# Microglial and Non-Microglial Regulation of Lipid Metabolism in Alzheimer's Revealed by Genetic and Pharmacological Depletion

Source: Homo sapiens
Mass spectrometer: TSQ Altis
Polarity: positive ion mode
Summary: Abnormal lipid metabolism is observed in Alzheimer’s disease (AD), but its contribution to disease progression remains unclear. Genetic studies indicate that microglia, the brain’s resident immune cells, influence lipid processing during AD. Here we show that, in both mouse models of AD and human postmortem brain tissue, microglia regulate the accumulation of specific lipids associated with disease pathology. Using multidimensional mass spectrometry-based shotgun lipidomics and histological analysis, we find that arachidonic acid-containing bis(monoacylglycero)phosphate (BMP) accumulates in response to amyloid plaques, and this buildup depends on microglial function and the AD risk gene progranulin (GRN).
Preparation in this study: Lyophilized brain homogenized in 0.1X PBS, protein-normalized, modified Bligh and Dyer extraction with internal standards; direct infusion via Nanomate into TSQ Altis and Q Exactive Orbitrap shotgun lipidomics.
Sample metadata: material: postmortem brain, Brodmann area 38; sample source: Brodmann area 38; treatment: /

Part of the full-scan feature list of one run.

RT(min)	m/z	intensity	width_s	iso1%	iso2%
6.51	629.6	9.3e5	15	-	-
6.51	612.0	8.9e5	12	-	-
6.51	802.8	8.5e5	6	-	-
6.51	777.5	7.5e5	30	-	-
6.51	727.4	6.5e5	34	-	-
6.51	615.9	5.3e5	9	-	-
6.51	914.1	5.1e5	10	-	-
6.52	609.3	9.9e5	44	-	-
6.52	724.0	8.8e5	14	-	-
6.52	650.4	8.1e5	14	-	-
6.52	655.8	5.4e5	14	-	-
6.52	663.1	5.3e5	10	-	-
6.52	810.2	5.2e5	5	-	-
6.52	859.2	5.0e5	7	-	-
6.52	847.6	4.9e5	26	-	-
6.53	664.9	2.2e6	14	-	-
6.53	747.7	7.7e5	8	-	-
6.53	632.8	6.5e5	15	-	-
6.53	677.8	6.4e5	18	-	-
6.53	672.8	6.0e5	14	-	-
6.53	750.2	5.8e5	15	-	-
6.53	729.5	5.3e5	68	-	-
6.53	885.0	5.1e5	11	-	-
6.53	830.6	4.9e5	41	-	-
6.55	650.1	9.4e5	61	-	-
6.55	625.8	9.3e5	6	-	-
6.55	748.6	6.8e5	9	-	-
6.55	824.0	6.5e5	12	-	-
6.55	762.3	6.3e5	6	-	-
6.55	890.3	5.7e5	37	-	-
6.55	853.6	5.3e5	17	-	-
6.56	779.8	1.5e6	28	-	-
6.56	684.7	9.4e5	25	-	-
6.56	757.4	7.0e5	11	-	-
6.56	709.6	6.6e5	7	-	-
6.56	813.8	6.5e5	8	-	-
6.56	771.6	5.0e5	19	-	-
6.57	651.2	1.1e6	11	-	-
6.57	603.3	8.1e5	10	-	-
6.57	609.9	6.6e5	12	-	-
6.57	744.7	6.2e5	40	-	-
6.57	892.9	5.4e5	10	44	-
6.57	604.4	5.2e5	24	-	-
6.59	639.1	1.1e6	18	-	-
6.59	601.0	9.6e5	24	-	-
6.59	693.6	9.5e5	7	-	-
6.59	751.6	6.3e5	56	-	-
6.60	728.6	8.6e5	34	-	-
6.60	671.4	8.5e5	18	-	-
6.60	715.9	7.7e5	6	-	-
6.60	753.9	7.3e5	10	-	-
6.61	651.8	1.1e6	10	-	-
6.61	692.1	9.6e5	16	-	-
6.61	782.1	8.8e5	6	-	-
6.61	774.2	8.7e5	5	-	-
6.61	715.7	7.8e5	30	-	-
6.63	630.0	1.1e6	29	-	-
6.63	603.0	9.1e5	24	-	-
6.63	787.2	8.4e5	6	-	-
6.63	657.0	7.3e5	24	-	-
6.63	608.2	6.1e5	6	-	-
6.63	903.7	5.4e5	10	-	-
6.64	718.3	1.1e6	15	-	-
6.64	678.9	8.4e5	10	-	-
6.64	647.0	8.3e5	15	-	-
6.64	618.5	7.2e5	14	-	-
6.64	778.9	5.9e5	16	-	-
6.65	846.6	1.1e6	10	-	-
6.65	691.1	8.8e5	25	-	-
6.65	743.3	8.6e5	11	-	-
6.65	618.1	6.1e5	16	-	-
6.65	700.2	5.6e5	11	-	-
6.65	831.8	5.3e5	4	-	-
6.67	753.3	1.4e6	18	-	-
6.67	858.9	7.1e5	21	-	-
6.67	749.4	6.2e5	35	-	-
6.68	696.3	1.2e6	81	-	-
6.68	659.7	7.7e5	20	-	-
6.68	786.4	7.1e5	14	-	-
6.68	732.7	6.7e5	6	-	-
6.68	602.5	6.1e5	13	-	-
6.68	827.6	5.4e5	16	84	-
6.68	979.4	5.2e5	10	-	-
6.69	635.9	8.2e5	19	-	-
6.69	699.7	7.3e5	19	-	-
6.69	673.0	5.4e5	10	-	-
6.69	944.8	5.3e5	59	-	-
6.71	725.0	9.6e5	8	-	-
6.71	736.0	8.4e5	16	-	-
6.71	698.5	6.9e5	16	-	-
6.72	648.9	7.7e5	41	-	-
6.72	726.9	7.5e5	12	-	-
6.72	777.2	6.6e5	24	-	-
6.72	918.0	5.9e5	10	-	-
6.73	709.0	1.3e6	7	-	-
6.73	689.6	1.0e6	14	-	-
6.73	630.5	9.3e5	26	-	-
6.73	675.6	8.8e5	12	-	-
6.73	610.7	6.9e5	13	-	-
6.73	659.0	6.1e5	6	-	-
6.73	762.3	5.8e5	7	-	-
6.73	990.7	5.5e5	10	63	-
6.75	927.9	8.0e5	22	-	-
6.75	654.6	7.8e5	15	-	-
6.75	639.8	6.4e5	17	-	-
6.75	706.6	5.8e5	15	-	-
6.75	732.3	5.2e5	17	-	-
6.75	667.5	5.1e5	14	-	-
6.76	651.2	1.3e6	6	-	-
6.76	735.1	7.1e5	10	-	-
6.76	671.9	5.2e5	15	-	-
6.77	647.8	8.6e5	30	-	-
6.77	678.9	6.1e5	6	-	-
6.77	673.4	6.1e5	7	-	-
6.79	606.4	1.2e6	14	-	-
6.79	774.9	7.4e5	7	-	-
6.80	611.5	5.7e5	11	-	-
6.81	752.9	1.6e6	11	-	-
6.81	616.9	8.6e5	13	-	-
6.81	641.7	6.3e5	14	-	-
6.81	713.4	6.1e5	6	-	-
6.83	629.4	9.3e5	18	-	-
6.83	600.8	7.7e5	4	-	-
6.83	746.7	6.4e5	9	-	-
6.84	603.4	7.1e5	12	-	-
6.84	614.4	6.1e5	11	-	-
6.84	634.7	5.7e5	6	-	-
6.85	915.8	1.2e6	5	32	-
6.85	629.1	8.3e5	6	-	-
6.85	747.4	7.7e5	24	-	-
6.85	802.2	6.5e5	6	-	-
6.87	614.8	6.1e5	22	-	-
6.87	915.4	5.3e5	13	-	-
6.88	660.2	9.0e5	13	-	-
6.88	624.1	5.5e5	10	-	-
6.88	659.4	5.5e5	10	-	-
6.88	928.4	5.3e5	6	-	-
6.89	648.5	5.5e5	6	-	-
6.91	754.9	6.6e5	6	-	-
6.95	690.8	6.4e5	6	-	-
